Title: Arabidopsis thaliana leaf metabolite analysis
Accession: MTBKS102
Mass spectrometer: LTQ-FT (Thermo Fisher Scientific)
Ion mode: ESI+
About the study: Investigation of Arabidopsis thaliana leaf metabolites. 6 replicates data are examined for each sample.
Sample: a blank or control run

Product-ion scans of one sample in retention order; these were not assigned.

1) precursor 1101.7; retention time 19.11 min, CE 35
strong (>30%): 665.3 1043.4
medium (5-30%): 339.2 485.3 486.4 504.3 607.3 647.3 648.4 666.3 892.3 1044.4 1083.5 1084.5
weak (<5%): 632.3 834.3 859.4 891.5

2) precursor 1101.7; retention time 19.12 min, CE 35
strong (>30%): 665.3
medium (5-30%): 485.3 486.2 607.3 647.2 648.4 666.3 892.3 1043.4 1044.5 1083.5 1084.6
weak (<5%): 504.2 536.2

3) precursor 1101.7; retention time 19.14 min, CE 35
strong (>30%): 665.2
medium (5-30%): 485.3 486.3 607.2 647.3 666.2 891.5 892.4 1043.4 1044.5 1083.5 1084.7
weak (<5%): 339.2 648.5

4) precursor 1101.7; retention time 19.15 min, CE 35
strong (>30%): 665.3 1043.4 1083.5
medium (5-30%): 339.1 485.3 486.3 607.1 647.3 648.3 666.4 891.4 892.2 1044.6 1084.6
weak (<5%): 514.3 632.4 859.4 893.4

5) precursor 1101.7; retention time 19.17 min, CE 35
strong (>30%): 665.3 666.2 1043.3
medium (5-30%): 485.3 486.3 504.3 607.3 632.4 647.3 648.4 891.3 892.4 1044.5 1083.6 1084.6
weak (<5%): 339.2 598.4 834.4

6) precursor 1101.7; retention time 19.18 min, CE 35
strong (>30%): 665.3
medium (5-30%): 485.3 486.3 607.2 647.2 666.3 892.4 1043.4 1044.6 1083.5 1084.7
weak (<5%): 632.3 648.3 891.2

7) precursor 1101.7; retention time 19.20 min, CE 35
strong (>30%): 665.3 666.3 1043.4
medium (5-30%): 339.2 391.3 485.3 486.3 607.4 647.2 648.1 891.5 892.4 1044.4 1083.6 1084.6
weak (<5%): 745.3 834.2 859.5

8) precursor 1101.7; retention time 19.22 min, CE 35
strong (>30%): 665.3 1043.4
medium (5-30%): 339.2 485.3 486.2 607.3 647.3 648.4 666.2 834.4 892.3 1044.5 1083.7 1084.7
weak (<5%): 632.3 859.5 891.5

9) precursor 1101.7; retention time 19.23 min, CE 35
strong (>30%): 665.3 666.3 1043.5
medium (5-30%): 339.1 485.3 486.2 607.3 647.2 648.3 891.5 892.4 1044.5 1083.6 1084.6
weak (<5%): 504.3 514.2 632.2

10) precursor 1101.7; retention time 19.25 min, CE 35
strong (>30%): 665.3 666.3 1043.4
medium (5-30%): 485.2 486.3 607.3 647.2 648.3 834.3 892.3 1044.5 1083.6 1084.6
weak (<5%): 504.4

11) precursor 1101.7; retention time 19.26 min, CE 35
strong (>30%): 665.3 1043.4
medium (5-30%): 485.3 486.2 607.2 647.3 648.4 666.4 834.4 892.4 1044.4 1083.6 1084.7
weak (<5%): 339.3 632.3 891.4

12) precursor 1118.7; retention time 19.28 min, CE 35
strong (>30%): 1101.4
weak (<5%): 1043.4

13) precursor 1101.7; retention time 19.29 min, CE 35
strong (>30%): 665.2 1043.3
medium (5-30%): 485.2 486.1 607.3 647.2 648.3 666.3 834.4 892.4 1044.5 1083.5 1084.6
weak (<5%): 891.4

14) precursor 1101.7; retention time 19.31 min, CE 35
strong (>30%): 665.3 1043.4
medium (5-30%): 339.1 485.2 486.3 607.3 647.2 648.3 666.3 834.5 891.5 892.4 1044.5 1083.5 1084.7
weak (<5%): 632.3 745.3

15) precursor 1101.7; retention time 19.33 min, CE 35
strong (>30%): 665.2 1043.4
medium (5-30%): 485.3 486.3 607.3 647.3 648.3 666.4 892.3 1044.4 1083.6 1084.6
weak (<5%): 339.2 834.4 891.4

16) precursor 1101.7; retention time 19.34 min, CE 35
strong (>30%): 665.3 666.3 1043.4
medium (5-30%): 339.2 485.2 486.2 607.3 647.3 648.3 892.3 1044.4 1083.5 1084.6
weak (<5%): 504.1 632.3 834.4 891.4

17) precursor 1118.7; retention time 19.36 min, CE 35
strong (>30%): 1101.5

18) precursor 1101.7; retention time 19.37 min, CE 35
strong (>30%): 665.3
medium (5-30%): 339.1 485.3 486.3 607.4 632.3 647.2 648.2 666.3 892.4 1043.4 1044.6 1083.6 1084.7
weak (<5%): 745.3 834.4

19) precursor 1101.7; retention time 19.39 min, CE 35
strong (>30%): 665.3 1043.3
medium (5-30%): 485.3 486.3 607.3 647.2 648.2 666.4 891.3 892.4 1044.4 1083.6 1084.7
weak (<5%): 339.2 504.4 632.1 834.3

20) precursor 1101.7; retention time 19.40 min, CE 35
strong (>30%): 665.3 1043.4
medium (5-30%): 485.3 486.3 504.3 607.2 632.3 647.2 648.2 666.3 745.4 834.3 892.3 1044.4 1083.5 1084.7
weak (<5%): 339.2 891.4

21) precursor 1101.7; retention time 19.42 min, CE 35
strong (>30%): 665.3 1043.4
medium (5-30%): 485.3 486.3 607.2 647.2 648.2 666.3 892.4 1044.4 1083.6 1084.7
weak (<5%): 339.2 834.5

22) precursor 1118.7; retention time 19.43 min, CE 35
strong (>30%): 1101.6
medium (5-30%): 1100.9

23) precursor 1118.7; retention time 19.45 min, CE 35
strong (>30%): 1101.5
medium (5-30%): 1100.8
weak (<5%): 666.1

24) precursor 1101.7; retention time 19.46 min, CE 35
strong (>30%): 665.2 1043.4
medium (5-30%): 339.2 485.3 486.2 607.4 632.4 647.3 648.3 666.3 834.2 891.3 892.4 1044.5 1083.6 1084.7
weak (<5%): 745.2 859.4

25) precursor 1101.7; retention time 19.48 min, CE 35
strong (>30%): 665.2 666.2 1043.4
medium (5-30%): 485.3 486.2 504.3 607.3 647.3 648.4 834.3 891.5 892.4 1044.4 1083.6 1084.5

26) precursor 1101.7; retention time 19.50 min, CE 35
strong (>30%): 665.3 1043.4
medium (5-30%): 339.1 485.3 486.3 607.3 647.3 648.4 666.3 891.3 892.4 1044.5 1083.5 1084.6
weak (<5%): 632.3 834.4

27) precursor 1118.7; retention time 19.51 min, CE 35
strong (>30%): 1101.5
medium (5-30%): 1100.8

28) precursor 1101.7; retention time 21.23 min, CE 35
strong (>30%): 665.2 666.4 1043.4
medium (5-30%): 485.2 486.2 607.3 647.2 648.2 859.4 891.7 892.4 1044.5 1083.6 1084.6
weak (<5%): 536.2 598.4 608.4 632.5

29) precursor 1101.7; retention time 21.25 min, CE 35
strong (>30%): 665.2 1043.4
medium (5-30%): 485.3 486.2 607.3 632.3 647.2 648.3 666.4 745.2 834.2 891.3 892.3 1044.4 1083.6 1084.6

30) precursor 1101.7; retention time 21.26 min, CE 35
strong (>30%): 665.3 666.4
medium (5-30%): 339.1 485.3 486.3 504.2 607.2 647.3 648.5 834.4 892.4 1043.4 1044.5 1083.5 1084.7
weak (<5%): 514.4 632.2 891.3

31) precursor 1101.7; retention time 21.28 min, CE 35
strong (>30%): 665.3
medium (5-30%): 485.2 486.3 607.3 647.3 648.3 666.4 891.4 892.4 1043.5 1044.5 1083.5 1084.7
weak (<5%): 834.3

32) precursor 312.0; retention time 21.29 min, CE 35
strong (>30%): 204.1 246.1 247.1 270.0 282.0 284.0
medium (5-30%): 177.1 202.1 209.1 210.1 211.2 244.1 245.1 248.0 267.9 269.0 283.0 285.1

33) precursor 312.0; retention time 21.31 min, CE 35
strong (>30%): 204.1 246.1 247.1 248.1 269.9 282.0 283.1 284.0
medium (5-30%): 177.0 202.0 209.1 211.2 244.1 245.1 267.9 269.0 271.0 285.1

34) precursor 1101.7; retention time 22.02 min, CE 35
strong (>30%): 665.3 666.4 1043.4
medium (5-30%): 339.2 485.3 486.3 607.3 647.3 648.3 834.2 891.5 892.4 1044.6 1083.6 1084.6
weak (<5%): 514.2 632.3

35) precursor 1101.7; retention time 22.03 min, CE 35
strong (>30%): 665.2 1043.4
medium (5-30%): 339.2 485.3 486.3 504.3 607.4 632.3 647.3 648.3 666.3 891.6 892.5 1044.5 1083.6 1084.5

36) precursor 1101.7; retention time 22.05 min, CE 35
strong (>30%): 665.2 1043.5
medium (5-30%): 485.3 486.2 504.2 607.4 647.3 648.4 666.2 834.4 892.3 1044.5 1083.6 1084.7
weak (<5%): 339.2 391.3 745.3 859.3

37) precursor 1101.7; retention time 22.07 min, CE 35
strong (>30%): 665.2 666.2 1043.4 1083.6
medium (5-30%): 485.3 486.2 504.3 607.4 647.3 648.4 834.2 891.6 892.5 1044.5 1084.7
weak (<5%): 339.4 514.3

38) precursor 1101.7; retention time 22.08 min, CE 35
strong (>30%): 665.3 1043.4
medium (5-30%): 485.3 486.2 504.2 607.3 647.2 666.4 834.4 892.4 1044.6 1083.5 1084.7
weak (<5%): 648.3 859.4 891.4

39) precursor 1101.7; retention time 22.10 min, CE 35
strong (>30%): 665.2 666.3 1043.4
medium (5-30%): 339.2 485.2 486.2 607.2 647.2 667.3 892.3 893.4 1044.4 1083.5 1084.5
weak (<5%): 648.3 859.4 891.5 1085.6

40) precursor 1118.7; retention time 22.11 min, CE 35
strong (>30%): 1101.4
medium (5-30%): 1100.8

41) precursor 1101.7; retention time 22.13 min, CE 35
strong (>30%): 665.2 1043.4
medium (5-30%): 339.2 485.3 486.2 607.3 647.2 648.3 666.3 892.3 1044.3 1083.6 1084.7
weak (<5%): 834.1 891.4

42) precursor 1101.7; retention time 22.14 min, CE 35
strong (>30%): 665.2 666.3 1043.3
medium (5-30%): 339.2 485.3 486.3 504.2 607.3 647.3 648.3 834.2 892.3 1044.5 1083.6 1084.6
weak (<5%): 632.3

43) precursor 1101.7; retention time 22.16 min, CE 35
strong (>30%): 665.2 1043.4
medium (5-30%): 339.2 485.3 486.2 607.2 647.3 648.4 666.2 892.3 1044.6 1083.6 1084.6
weak (<5%): 859.4

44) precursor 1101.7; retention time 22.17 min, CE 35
strong (>30%): 665.3 666.4 1043.4
medium (5-30%): 339.2 485.3 486.3 504.2 607.4 647.2 648.3 891.4 892.4 1044.4 1083.6 1084.6
weak (<5%): 632.2 859.3

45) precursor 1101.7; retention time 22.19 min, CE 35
strong (>30%): 665.3 1043.4
medium (5-30%): 339.1 485.2 486.2 607.2 647.3 648.3 666.3 892.4 1044.4 1083.6 1084.7
weak (<5%): 632.4 859.4 891.6

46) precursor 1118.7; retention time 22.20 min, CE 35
strong (>30%): 1101.4
medium (5-30%): 1100.7
weak (<5%): 1058.4

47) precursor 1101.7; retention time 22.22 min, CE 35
strong (>30%): 665.2 1043.4
medium (5-30%): 485.2 486.2 607.3 647.3 648.3 666.3 745.4 891.4 892.3 1044.4 1083.5 1084.5
weak (<5%): 339.1 536.3

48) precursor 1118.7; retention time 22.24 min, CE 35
strong (>30%): 1101.4
weak (<5%): 1099.3

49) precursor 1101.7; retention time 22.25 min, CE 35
strong (>30%): 665.2 1043.4
medium (5-30%): 485.2 486.2 504.2 607.3 647.3 648.4 666.4 892.4 1044.5 1083.6 1084.6
weak (<5%): 632.3 891.4

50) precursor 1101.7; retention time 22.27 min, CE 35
strong (>30%): 665.3 1043.4
medium (5-30%): 485.3 486.2 607.2 632.3 647.2 648.3 666.4 745.3 892.3 1044.5 1083.6 1084.7
weak (<5%): 339.2 504.3 859.4 891.2

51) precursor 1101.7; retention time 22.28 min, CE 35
strong (>30%): 665.2 1043.5
medium (5-30%): 339.2 485.2 486.2 607.3 632.2 647.3 648.2 666.3 834.4 891.5 892.3 1044.5 1083.6 1084.6
weak (<5%): 504.4 893.4

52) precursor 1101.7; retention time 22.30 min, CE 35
strong (>30%): 665.2 1043.4
medium (5-30%): 485.2 486.3 607.3 647.2 648.2 666.3 891.4 892.3 1044.4 1083.5 1084.5
weak (<5%): 339.2 745.5

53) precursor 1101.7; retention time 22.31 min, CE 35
strong (>30%): 665.3 1043.4
medium (5-30%): 485.3 486.3 607.3 647.3 648.3 666.2 891.5 892.4 1044.5 1083.7 1084.7
weak (<5%): 339.1 834.4

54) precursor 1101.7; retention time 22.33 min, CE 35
strong (>30%): 665.3 1043.4
medium (5-30%): 339.3 485.2 486.3 504.2 607.3 647.2 648.3 666.3 834.4 859.4 891.6 892.4 1044.4 1083.5 1084.5
weak (<5%): 632.3

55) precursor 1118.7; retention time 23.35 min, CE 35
strong (>30%): 1101.4

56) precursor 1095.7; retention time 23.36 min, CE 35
strong (>30%): 1038.7 1078.6
medium (5-30%): 338.6 707.7 905.9 912.6 913.6 932.3 968.7 1016.6 1039.4 1043.3 1047.7 1057.5 1059.6 1062.0 1075.5 1076.7

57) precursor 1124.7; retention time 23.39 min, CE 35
strong (>30%): 1065.6 1066.6
medium (5-30%): 994.6 1067.6 1105.6 1106.6 1107.7
weak (<5%): 1095.7

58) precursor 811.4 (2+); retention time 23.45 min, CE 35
strong (>30%): 680.1 736.5
medium (5-30%): 666.0 681.1 722.6 737.4 788.2 793.2 801.7 1065.5 1164.6 1165.6 1221.5
weak (<5%): 738.1

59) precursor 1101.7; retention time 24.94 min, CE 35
strong (>30%): 665.2 1043.4
medium (5-30%): 485.2 486.1 607.3 647.3 648.3 666.3 891.6 892.4 1044.5 1083.5 1084.5
weak (<5%): 339.2 504.2 598.4 745.3 859.3

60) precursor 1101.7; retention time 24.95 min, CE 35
strong (>30%): 665.3 666.3 1043.4
medium (5-30%): 485.2 486.3 607.3 647.2 648.2 891.4 892.4 1044.5 1083.5 1084.6
weak (<5%): 504.2 632.3 745.3 834.4 970.4

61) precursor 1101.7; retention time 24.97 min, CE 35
strong (>30%): 665.3 1043.4
medium (5-30%): 485.3 486.2 607.3 647.3 648.4 666.2 892.4 1044.4 1083.6 1084.6
weak (<5%): 339.2 598.1

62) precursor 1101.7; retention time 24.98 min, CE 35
strong (>30%): 665.3 1043.5
medium (5-30%): 485.3 486.2 607.3 632.3 647.3 648.4 666.3 891.5 892.4 1044.6 1083.6 1084.6
weak (<5%): 504.3 745.4 834.4 859.4

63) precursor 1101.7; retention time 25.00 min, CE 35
strong (>30%): 665.2 1043.4
medium (5-30%): 339.2 485.3 486.1 607.2 632.3 647.2 648.4 666.3 834.3 892.4 1044.4 1083.6 1084.6
weak (<5%): 745.3

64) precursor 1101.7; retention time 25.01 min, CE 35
strong (>30%): 665.3 666.4 1043.4
medium (5-30%): 339.1 485.2 486.2 607.3 647.3 648.4 834.3 892.3 1044.5 1083.6 1084.5
weak (<5%): 745.3 891.4

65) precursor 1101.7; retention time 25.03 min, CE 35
strong (>30%): 665.2 1043.3
medium (5-30%): 339.2 485.2 486.3 607.3 647.2 648.2 666.3 834.2 891.4 892.3 1044.4 1083.6 1084.7
weak (<5%): 859.4

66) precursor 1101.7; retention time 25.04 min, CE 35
strong (>30%): 665.3
medium (5-30%): 339.2 485.3 486.2 607.3 647.3 648.4 666.4 892.3 1043.4 1044.5 1083.5 1084.6
weak (<5%): 504.4 834.3

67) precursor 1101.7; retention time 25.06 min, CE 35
strong (>30%): 665.2 1043.4
medium (5-30%): 339.1 485.3 486.3 607.3 632.3 647.3 648.3 666.3 745.4 892.4 1044.4 1083.6 1084.6
weak (<5%): 891.4

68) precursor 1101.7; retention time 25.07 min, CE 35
strong (>30%): 665.3 666.3 1043.4
medium (5-30%): 339.2 485.2 486.3 607.3 647.2 648.4 834.3 891.6 892.4 1044.5 1083.5 1084.6
weak (<5%): 391.2 536.1 632.3

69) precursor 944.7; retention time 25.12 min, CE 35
strong (>30%): 609.3 845.8 848.5 863.6 867.6 872.7 876.2 898.3 903.0 903.7 906.8 907.9 912.6 919.9 920.9 924.0 925.9 926.5

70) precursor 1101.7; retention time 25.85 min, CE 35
strong (>30%): 665.3 1043.4
medium (5-30%): 485.2 486.3 504.3 607.3 647.2 648.3 666.4 834.3 891.3 892.3 1044.5 1083.5 1084.6
weak (<5%): 339.2 536.1

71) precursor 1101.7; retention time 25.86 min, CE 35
strong (>30%): 665.2 666.4 1043.4
medium (5-30%): 357.2 485.3 486.2 607.2 647.3 648.3 834.4 892.4 1044.4 1083.6 1084.7
weak (<5%): 632.2

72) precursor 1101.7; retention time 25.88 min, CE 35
strong (>30%): 665.2 1043.4
medium (5-30%): 339.2 485.2 486.3 607.2 632.3 647.3 648.4 666.3 745.3 891.6 892.3 1044.4 1083.5 1084.6
weak (<5%): 504.3 834.3

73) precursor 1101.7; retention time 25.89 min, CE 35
strong (>30%): 665.2 1043.4
medium (5-30%): 339.3 485.3 486.3 607.3 647.2 648.2 666.3 892.3 1044.5 1083.5 1084.7

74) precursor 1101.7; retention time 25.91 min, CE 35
strong (>30%): 665.2 666.3 1043.4
medium (5-30%): 485.3 486.2 607.2 647.3 648.4 891.3 892.3 1044.5 1083.5 1084.5
weak (<5%): 339.3 536.3 632.2
